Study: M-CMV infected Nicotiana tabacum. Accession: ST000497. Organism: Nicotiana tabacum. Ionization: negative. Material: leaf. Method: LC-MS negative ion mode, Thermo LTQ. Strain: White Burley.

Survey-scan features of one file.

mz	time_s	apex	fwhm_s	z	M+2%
505.4	352	3.2e3	5	-	-
407.7	352	3.0e3	3	-	-
955.9	352	2.8e3	5	-	-
425.5	352	2.6e3	6	-	-
849.2	352	2.5e3	11	-	-
687.6	352	2.1e3	14	-	-
770.8	352	1.6e3	12	-	-
812.8	352	1.5e3	7	-	-
250.4	352	1.5e3	7	-	-
741.6	352	1.4e3	4	-	-
529.6	352	1.4e3	17	-	-
930.9	352	2.4e3	6	-	-
748.7	352	1.5e3	10	-	-
156.1	352	1.5e3	15	-	-
945.4	352	1.3e3	3	-	-
538.6	352	1.3e3	12	-	-
207.1	352	1.1e3	5	-	-
863.8	352	9.1e2	3	-	-
611.6	352	7.1e2	2	-	-
814.8	352	1.7e3	9	-	-
813.6	352	1.4e3	6	-	-
961.4	352	1.1e3	3	-	-
811.8	353	2.8e3	3	-	-
498.6	353	1.1e3	4	-	-
818.9	353	2.3e3	4	-	-
738.6	353	1.1e3	4	-	-
764.7	354	4.6e3	6	-	-
957.5	354	2.0e3	1	-	-
956.5	354	1.8e3	8	-	-
299.4	354	1.7e3	9	-	-
270.4	354	1.6e3	3	-	-
685.0	354	1.5e3	3	-	-
935.5	354	1.4e3	4	-	-
154.1	354	1.4e3	3	-	-
244.1	354	1.3e3	4	-	-
737.6	354	1.1e3	6	-	-
496.5	354	1.1e3	6	-	-
588.5	354	8.9e2	3	-	-
828.8	354	7.9e2	4	-	-
717.0	354	2.7e3	5	-	-
877.5	354	2.5e3	8	-	-
656.4	354	1.3e3	6	-	-
969.4	354	1.1e3	4	-	-
411.0	354	9.6e2	3	-	-
697.4	355	2.0e3	10	-	-
392.2	355	1.8e3	4	-	-
693.5	355	1.5e3	8	-	-
485.6	355	1.5e3	2	-	-
629.2	355	1.1e3	4	-	-
507.0	355	3.4e3	3	-	-
815.8	355	2.3e3	4	-	-
282.4	355	2.1e3	3	-	-
892.3	355	2.0e3	3	-	-
904.9	355	1.6e3	11	-	-
670.6	355	1.4e3	10	-	-
340.6	355	1.3e3	6	-	-
690.9	355	9.4e2	3	-	-
823.6	355	8.1e2	3	-	-
886.3	356	6.1e3	9	-	-
556.5	356	4.8e3	2	1	-
665.7	356	3.7e3	4	-	-
858.7	356	3.5e3	6	-	-
863.3	356	2.3e3	17	1	-
664.7	356	2.2e3	3	-	-
957.8	356	2.0e3	6	-	-
587.3	356	1.9e3	2	-	-
943.7	356	1.8e3	2	-	-
338.6	356	1.7e3	6	-	-
803.0	356	1.3e3	6	-	-
771.9	356	1.1e3	7	-	-
631.1	356	1.0e3	5	-	-
851.2	356	1.0e3	5	-	-
397.1	356	6.2e3	4	-	-
353.2	356	5.8e3	2	-	-
395.9	356	4.0e3	4	-	-
243.1	356	3.6e3	12	-	-
807.9	356	2.8e3	2	-	-
878.0	356	2.2e3	7	-	-
534.9	356	1.6e3	10	-	-
753.6	356	1.6e3	24	-	-
439.5	356	1.4e3	9	-	-
953.1	356	1.4e3	3	-	-
919.6	356	1.2e3	8	-	-
264.6	356	1.1e3	5	-	-
273.2	356	8.5e2	2	-	-
870.9	357	2.7e3	3	-	-
507.9	357	2.5e3	8	-	-
750.9	357	2.0e3	4	-	-
249.3	357	1.5e3	19	-	-
954.4	357	1.4e3	9	-	-
368.8	357	7.2e2	4	-	-
407.3	357	4.0e3	8	-	-
494.5	357	3.7e3	3	-	-
891.3	357	2.2e3	3	-	-
863.7	357	1.4e3	3	-	-
974.2	357	1.2e3	4	-	-
894.4	357	1.2e3	3	-	-
769.6	357	1.1e3	5	-	-
489.5	357	1.1e3	9	-	-
767.9	357	9.1e2	4	-	-
826.6	357	8.1e2	7	-	-
773.1	357	1.6e3	3	-	-
850.6	357	1.3e3	9	-	-
895.2	357	1.3e3	2	-	-
977.0	357	1.0e3	3	-	-
794.8	357	1.0e3	5	-	-
698.5	357	1.0e3	5	-	-
798.7	357	1.0e3	3	-	-
810.8	358	2.7e3	22	-	-
944.0	358	1.7e3	5	-	-
491.3	358	1.5e3	2	-	-
280.7	358	1.4e3	8	-	-
836.7	358	1.2e3	9	-	-
828.6	358	1.1e3	5	-	-
434.8	358	9.5e2	5	-	-
599.4	358	5.7e3	2	1	-
160.5	358	4.3e3	3	-	-
328.5	358	1.4e3	11	-	-
945.3	358	1.4e3	6	-	-
625.4	358	1.2e3	4	-	-
416.6	358	9.5e2	4	-	-
865.5	358	7.5e2	4	-	-
787.6	359	3.3e3	4	-	-
807.6	359	2.1e3	5	-	-
639.6	359	2.0e3	4	-	-
951.6	359	1.4e3	5	-	-
330.3	359	1.2e3	8	-	-
263.2	359	1.0e3	4	-	-
619.8	359	2.9e3	18	-	-
429.0	359	2.4e3	2	-	-
409.4	359	1.8e3	7	-	-
691.3	359	1.6e3	3	-	-
387.0	359	1.5e3	5	-	-
955.2	359	1.5e3	13	-	-
657.8	359	1.4e3	6	-	-
689.8	359	1.4e3	11	-	-
696.8	359	1.3e3	8	-	-
451.6	359	1.3e3	3	-	-
305.3	359	1.2e3	9	-	-
538.5	359	1.2e3	4	1	-
207.2	359	1.0e3	7	-	-
353.3	360	4.6e3	2	1	-
788.6	360	2.9e3	2	-	-
906.2	360	1.8e3	6	-	-
233.2	360	1.5e3	22	-	-
499.5	360	1.2e3	2	-	-
864.6	360	9.5e2	5	-	-
829.8	360	8.8e2	3	-	-
232.2	360	8.1e2	3	-	-
748.3	360	4.2e3	7	-	-
918.6	360	2.5e3	4	-	-
351.0	360	1.6e3	5	-	-
680.8	360	1.5e3	6	-	-
512.8	360	1.4e3	6	-	-
678.9	360	1.1e3	7	-	-
549.9	360	8.8e2	5	-	-
980.9	360	8.1e2	3	-	-
527.6	361	4.9e3	3	1	-
397.6	361	4.3e3	5	-	-
437.5	361	3.8e3	9	-	-
120.2	361	2.6e3	6	-	-
956.1	361	2.5e3	5	-	-
931.5	361	2.2e3	5	-	-
389.0	361	2.1e3	13	-	-
849.6	361	2.0e3	9	-	-
655.6	361	2.0e3	21	-	-
453.5	361	1.4e3	5	-	-
783.7	361	1.1e3	9	-	-
728.6	361	1.0e3	6	-	-
946.4	361	1.0e3	3	-	-
551.6	361	7.1e2	6	-	-
562.7	361	5.3e3	9	1	-
846.7	361	3.5e3	6	-	-
910.3	361	2.5e3	4	1	-
703.7	361	1.7e3	4	-	-
951.2	361	1.6e3	5	-	-
947.2	361	1.3e3	5	-	-
222.3	361	1.2e3	6	-	-
212.2	361	1.2e3	8	-	-
98.0	361	1.1e3	5	-	-
964.7	361	9.2e2	3	-	-
676.8	361	9.1e2	3	-	-
501.5	362	5.1e3	3	1	-
381.5	362	3.9e3	5	1	-
128.1	362	1.9e3	16	-	-
683.5	362	1.9e3	6	-	-
952.4	362	1.9e3	5	-	-
407.7	362	2.8e3	13	-	-
636.9	362	2.6e3	10	-	-
733.7	362	2.3e3	5	-	-
736.7	362	1.9e3	4	-	-
597.5	362	1.6e3	13	-	-
237.2	362	1.0e3	6	-	-
228.8	363	4.3e3	7	-	-
654.6	363	2.7e3	10	-	-
132.1	363	1.9e3	17	-	-
160.1	363	1.8e3	11	-	-
409.2	363	1.5e3	2	-	-
932.5	363	1.4e3	8	-	-
930.4	363	5.0e3	5	-	-
395.6	363	4.4e3	2	-	-
664.9	363	4.4e3	18	-	-
411.6	363	4.4e3	5	1	-
461.5	363	3.5e3	5	1	-
885.9	363	3.1e3	3	-	-
767.6	363	2.9e3	3	1	-
250.4	363	2.6e3	4	-	-
969.3	363	2.1e3	6	-	-
591.6	363	1.6e3	5	-	-
585.6	363	9.2e2	6	-	-
247.2	363	7.3e2	3	-	-
373.6	363	4.8e3	10	-	-
423.5	363	4.2e3	8	-	-
567.6	363	2.5e3	3	-	-
424.6	363	2.1e3	7	-	-
970.7	363	2.1e3	7	1	-
903.8	363	1.4e3	7	-	-
953.6	363	1.4e3	7	-	-
211.2	363	1.3e3	21	-	-
801.5	363	1.1e3	3	-	-
939.2	364	5.1e3	7	-	-
392.2	364	2.5e3	6	-	-
639.8	364	2.5e3	12	-	-
431.5	364	2.3e3	4	-	-
905.5	364	1.8e3	8	-	-
865.8	364	1.7e3	3	-	-
955.7	364	1.6e3	4	-	-
625.6	364	1.5e3	4	-	-
609.2	364	1.3e3	6	-	-
107.9	364	1.2e3	15	-	-
323.3	364	1.2e3	3	-	-
867.7	364	1.2e3	4	-	-
692.9	364	9.7e2	4	-	-
983.1	364	8.5e2	5	-	-
944.1	364	2.6e3	3	-	-
443.4	364	2.4e3	8	-	-
958.4	364	2.1e3	5	-	-
729.9	364	2.1e3	4	-	-
935.7	364	2.0e3	3	-	-
689.2	364	1.9e3	5	-	-
896.5	364	1.4e3	5	-	-
912.4	364	1.3e3	4	-	-
364.5	365	1.9e3	6	-	-
919.8	365	1.6e3	3	-	-
610.8	365	1.6e3	4	-	-
935.0	365	1.6e3	6	-	-
426.5	365	1.1e3	9	-	-
745.3	365	5.6e3	4	1	-
282.5	365	3.0e3	8	-	-
956.4	365	2.9e3	8	1	-
388.8	365	2.7e3	3	-	-
198.2	365	2.4e3	6	-	-
731.1	365	2.4e3	3	-	-
653.9	365	2.0e3	6	-	-
641.0	365	1.5e3	11	-	-
691.8	365	1.2e3	7	-	-
231.2	365	1.1e3	12	-	-
142.1	365	1.0e3	5	-	-
623.7	366	1.9e3	7	-	-
668.6	366	1.9e3	6	-	-
350.6	366	1.6e3	4	-	-
651.9	366	1.5e3	4	-	-
695.5	366	1.5e3	4	-	-
934.0	366	1.4e3	3	-	-
305.4	366	1.0e3	3	-	-
503.3	366	9.1e2	2	-	-
356.5	366	3.9e3	9	-	-
354.4	366	2.1e3	4	-	-
264.5	366	1.9e3	3	-	-
902.4	366	1.8e3	5	-	-
609.7	366	1.5e3	9	-	-
298.4	366	1.4e3	15	-	-
309.3	366	1.3e3	10	-	-
278.4	366	1.1e3	4	-	-
235.2	366	9.3e2	12	-	-
848.6	367	3.3e3	5	-	-
765.7	367	2.9e3	9	-	-
929.7	367	1.3e3	4	-	-
821.9	367	1.1e3	3	-	-
391.2	367	1.0e3	2	-	-
859.1	367	3.4e3	6	-	-
175.1	367	2.4e3	27	-	-
943.6	367	1.7e3	4	-	-
369.4	367	1.4e3	7	-	-
434.5	367	1.3e3	8	-	-
901.1	367	1.2e3	5	-	-
538.6	367	1.2e3	2	-	-
479.5	367	1.1e3	3	-	-
843.7	368	5.6e3	7	1	-
409.5	368	4.4e3	3	1	-
679.4	368	3.3e3	4	-	-
681.6	368	2.8e3	8	-	-
367.5	368	2.5e3	5	-	-
225.1	368	1.7e3	37	-	-
907.7	368	1.5e3	3	-	-
814.5	368	1.2e3	5	-	-
850.8	368	1.1e3	2	-	-
928.6	368	1.1e3	4	-	-
271.4	368	1.0e3	2	-	-
864.6	368	1.0e3	3	-	-
797.8	368	9.9e2	6	-	-
813.6	368	8.7e2	3	-	-
843.8	368	5.1e3	7	1	-
774.7	368	4.1e3	16	1	-
420.7	368	2.5e3	6	-	-
371.5	368	2.5e3	9	-	-
429.2	368	1.9e3	13	-	-
594.7	368	1.8e3	4	-	-
385.1	368	1.4e3	6	-	-
86.1	368	9.8e2	6	-	-
903.9	368	8.6e2	4	-	-
845.8	368	3.4e3	7	-	-
827.6	368	2.9e3	3	1	-
656.3	368	2.5e3	6	-	-
697.7	368	2.0e3	18	-	-
191.2	368	1.8e3	44	-	-
906.9	368	1.5e3	3	-	-
449.5	368	1.5e3	6	-	-
689.8	368	1.5e3	5	-	-
587.6	368	1.4e3	13	-	-
368.6	368	1.3e3	9	-	-
973.6	368	1.1e3	6	-	-
749.5	368	1.0e3	5	-	-
847.6	369	5.6e3	2	-	-
595.5	369	4.4e3	10	-	-
655.0	369	4.4e3	5	-	-
776.8	369	4.1e3	5	-	-
803.8	369	3.8e3	9	-	-
795.6	369	2.8e3	9	-	-
716.9	369	2.6e3	3	-	-
822.9	369	2.2e3	6	-	-
757.7	369	2.2e3	4	-	-
682.7	369	2.2e3	6	-	-
228.3	369	2.0e3	5	-	-
535.6	369	1.5e3	19	-	-
924.5	369	1.4e3	7	-	-
736.7	369	1.3e3	4	-	-
705.7	369	1.2e3	3	-	-
524.4	369	1.1e3	5	-	-
631.9	369	1.1e3	3	-	-
370.7	369	1.0e3	7	-	-
783.7	369	9.8e2	12	1	-
730.9	369	2.3e3	5	-	-
799.8	369	2.0e3	3	-	-
715.6	369	1.7e3	9	-	-
707.7	369	1.6e3	2	-	-
930.9	369	1.5e3	4	-	-
245.1	369	1.0e3	10	-	-
412.3	369	9.5e2	5	-	-
748.5	369	8.9e2	3	-	-
805.7	370	4.3e3	9	1	-
464.7	370	3.1e3	6	-	-
399.2	370	2.8e3	5	-	-
563.8	370	2.3e3	2	-	-
608.7	370	1.6e3	6	-	-
652.7	370	1.6e3	7	-	-
479.7	370	1.2e3	5	-	-
232.2	370	1.1e3	16	-	-
307.4	370	1.1e3	7	-	-
278.5	370	7.7e2	4	-	-
756.3	370	7.3e2	3	-	-
506.7	370	6.1e3	8	-	-
824.9	370	5.0e3	5	1	-
672.7	370	4.7e3	6	1	-
807.8	370	3.5e3	7	-	-
667.0	370	3.4e3	5	-	-
620.0	370	3.3e3	8	-	-
923.4	370	2.5e3	5	-	-
354.8	370	2.5e3	8	-	-
606.9	370	2.3e3	6	-	-
174.1	370	2.3e3	12	-	-
547.5	370	2.2e3	5	-	-
669.7	370	2.0e3	6	-	-
419.4	370	1.8e3	3	-	-
567.1	370	1.6e3	4	-	-
798.7	370	1.6e3	5	-	-
478.6	370	1.5e3	11	-	-
692.0	370	1.4e3	5	-	-
684.8	370	1.3e3	6	-	-
958.2	370	1.1e3	7	-	-
593.1	370	1.0e3	4	-	-
515.6	370	9.7e2	6	-	-
732.7	371	3.8e3	8	-	-
665.8	371	3.0e3	10	-	-
339.5	371	2.6e3	3	-	-
904.7	371	2.6e3	3	-	-
803.1	371	2.6e3	11	-	-
398.5	371	2.0e3	12	-	-
708.6	371	1.4e3	5	-	-
878.7	371	1.4e3	5	-	-
653.5	371	1.4e3	7	-	-
857.7	371	1.3e3	4	-	-
523.5	371	1.2e3	7	-	-
675.8	371	1.2e3	17	-	-
699.6	371	1.0e3	8	-	-
521.7	371	9.8e2	5	-	-
841.7	371	9.3e2	3	-	-
240.1	371	8.8e2	6	-	-
271.2	371	2.1e3	3	-	-
927.5	371	1.9e3	4	-	-
